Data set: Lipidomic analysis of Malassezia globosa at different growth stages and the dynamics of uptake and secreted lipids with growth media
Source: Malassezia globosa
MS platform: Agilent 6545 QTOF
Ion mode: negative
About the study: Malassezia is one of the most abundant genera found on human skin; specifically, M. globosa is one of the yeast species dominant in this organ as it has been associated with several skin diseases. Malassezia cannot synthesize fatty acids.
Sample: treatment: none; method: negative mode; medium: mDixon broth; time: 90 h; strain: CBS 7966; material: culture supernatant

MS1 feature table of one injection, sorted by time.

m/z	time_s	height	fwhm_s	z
135.005	16	1.6e3	7	-
157.016	19	9.6e2	20	-
179.013	20	9.4e2	5	-
160.008	21	1.2e3	2	-
202.019	22	1.3e3	11	-
122.036	25	1.0e3	2	-
339.201	26	1.6e3	2	-
160.008	26	1.0e3	5	-
152.019	27	1.0e3	2	-
201.023	27	9.4e2	4	-
221.024	27	1.5e3	7	-
204.017	29	1.9e3	4	-
134.009	31	9.2e2	8	-
135.005	32	1.2e3	6	-
339.329	32	1.0e3	4	-
107.025	33	1.8e3	4	-
109.040	34	1.6e3	2	-
221.024	34	1.3e3	8	-
203.016	35	1.6e3	1	-
203.017	36	9.7e2	3	-
220.027	37	1.2e3	7	-
969.008	39	9.3e2	16	-
218.931	39	1.1e3	3	-
216.934	40	1.4e3	2	-
155.874	40	1.9e3	5	-
1441.803	40	1.3e3	3	1
180.973	40	1.0e3	5	-
1045.566	41	1.9e3	4	1
562.979	41	1.2e3	3	-
1249.667	41	1.1e3	3	1
1485.829	41	9.7e2	3	1
1089.593	41	2.2e3	4	1
1353.750	41	2.2e3	3	1
774.906	41	1.2e3	4	1
832.876	41	9.9e2	3	1
1117.588	41	9.6e2	3	1
608.931	41	2.0e3	3	1
588.980	41	1.9e3	2	1
1001.541	41	1.8e3	3	1
311.169	41	1.7e3	5	-
763.398	41	1.5e3	4	1
878.919	41	1.4e3	3	1
636.871	41	1.4e3	3	-
832.966	41	1.3e3	2	1
1293.691	41	1.2e3	3	1
157.872	41	1.2e3	7	-
957.967	41	1.2e3	5	-
648.855	41	1.1e3	4	1
1205.639	41	1.0e3	4	-
680.880	41	9.8e2	4	-
726.959	41	9.7e2	3	-
861.871	41	9.6e2	3	1
1337.718	41	9.1e2	4	1
325.186	42	2.4e3	6	-
768.879	42	2.2e3	3	1
109.041	42	2.0e3	6	-
742.879	42	2.0e3	3	1
662.871	42	1.9e3	3	1
1397.776	42	1.7e3	4	1
182.988	42	1.6e3	3	-
938.885	42	1.6e3	2	1
1134.623	42	1.6e3	4	1
728.864	42	1.5e3	4	1
834.873	42	1.5e3	3	1
675.346	42	1.4e3	3	1
814.920	42	1.2e3	1	-
892.934	42	1.1e3	2	1
851.451	42	1.1e3	3	-
846.892	42	1.1e3	3	1
818.951	42	1.1e3	2	1
860.872	42	1.1e3	3	-
121.041	42	1.0e3	6	-
800.905	42	9.6e2	3	1
620.913	42	9.3e2	3	-
786.927	42	9.1e2	3	1
1161.615	42	9.1e2	3	1
288.987	42	2.4e3	3	-
339.202	42	2.0e3	5	1
719.372	42	1.7e3	3	1
754.863	42	1.6e3	4	1
334.938	42	1.6e3	2	-
487.307	42	1.2e3	4	-
631.320	42	1.0e3	3	1
116.026	42	1.4e3	5	-
199.023	42	1.2e3	2	-
574.963	42	1.1e3	3	-
880.918	42	1.0e3	2	1
115.921	42	9.9e2	4	-
807.426	43	1.2e3	4	1
157.012	43	1.0e3	3	-
113.024	43	1.2e3	3	-
131.035	43	1.1e3	3	-
182.979	43	1.9e3	5	-
115.021	44	1.4e3	4	-
134.047	44	9.6e2	2	-
173.082	44	1.1e3	5	-
158.012	45	2.1e3	5	-
204.017	45	1.2e3	5	-
133.009	45	2.3e3	3	-
132.013	45	1.3e3	4	-
134.008	45	1.1e3	2	-
223.798	46	2.1e3	3	-
170.833	46	1.1e3	5	-
668.898	47	1.5e3	4	-
289.987	47	1.2e3	4	-
167.836	47	1.1e3	3	-
274.972	47	1.7e3	4	-
169.834	47	1.4e3	4	-
131.071	47	1.2e3	6	-
786.925	47	9.6e2	3	-
683.914	47	2.1e3	2	1
694.896	47	1.5e3	3	-
165.056	47	1.2e3	4	-
525.058	47	1.1e3	2	-
315.036	47	1.0e3	3	-
576.997	47	9.9e2	2	-
878.916	47	9.8e2	3	1
341.035	47	9.5e2	5	-
1397.777	47	9.1e2	4	1
460.272	48	1.6e3	2	1
168.836	48	1.4e3	2	-
1249.665	48	1.1e3	3	1
662.870	48	1.1e3	4	-
834.872	48	1.1e3	5	-
800.905	48	9.3e2	3	1
938.884	48	9.1e2	5	1
768.879	48	1.8e3	3	1
763.398	48	1.5e3	4	-
495.056	48	1.0e3	3	-
401.037	48	9.7e2	3	-
1221.671	48	1.6e3	4	1
1177.646	48	1.6e3	4	-
636.962	48	1.6e3	4	1
1265.697	48	1.3e3	4	1
754.863	48	1.2e3	3	-
719.372	48	1.2e3	4	-
1309.724	48	1.1e3	4	-
807.424	48	1.0e3	5	1
1353.749	48	9.3e2	4	1
742.878	49	1.6e3	5	1
476.303	49	1.5e3	3	-
788.923	49	1.3e3	5	-
952.900	49	1.2e3	5	1
860.908	49	9.1e2	5	-
617.045	49	1.6e3	3	1
832.969	49	1.3e3	4	-
558.023	49	1.3e3	4	-
225.796	49	1.3e3	2	-
563.015	49	1.2e3	4	-
122.034	49	1.1e3	5	-
447.867	49	9.5e2	2	-
438.994	50	2.5e3	2	-
673.008	50	2.1e3	3	1
434.020	50	1.8e3	4	-
390.014	50	1.6e3	2	-
712.978	50	1.5e3	3	-
545.005	50	1.4e3	4	1
786.873	50	1.4e3	1	-
710.980	50	1.3e3	4	1
221.800	50	1.3e3	7	-
771.315	50	1.1e3	6	-
406.021	50	9.7e2	5	-
209.085	50	9.5e2	2	-
237.053	50	2.3e3	3	-
219.042	50	2.1e3	4	-
696.929	50	1.9e3	4	-
662.962	50	1.6e3	4	-
669.024	50	1.5e3	2	-
664.032	50	1.3e3	2	-
506.314	50	1.2e3	3	-
892.934	50	1.1e3	6	-
591.154	50	1.0e3	4	-
138.860	50	9.3e2	6	-
439.009	50	2.5e3	4	-
671.011	50	1.8e3	3	1
122.025	50	1.6e3	3	-
407.005	50	1.6e3	4	-
148.041	50	1.5e3	4	-
387.996	50	1.5e3	2	-
208.099	50	1.5e3	3	-
392.011	50	1.2e3	5	-
530.111	50	1.1e3	2	-
816.988	50	1.1e3	3	-
263.048	50	1.0e3	3	-
421.002	50	1.0e3	5	-
927.596	50	1.0e3	2	-
768.305	51	2.5e3	3	1
794.303	51	2.4e3	2	1
346.005	51	2.3e3	3	-
393.007	51	2.2e3	4	1
957.608	51	2.0e3	2	1
107.025	51	1.6e3	6	-
722.929	51	1.2e3	6	-
169.124	51	1.1e3	4	-
419.024	51	1.1e3	4	-
351.997	51	1.1e3	4	-
408.921	51	1.0e3	7	-
139.113	51	9.5e2	4	-
389.049	51	9.2e2	5	-
481.117	51	1.8e3	2	-
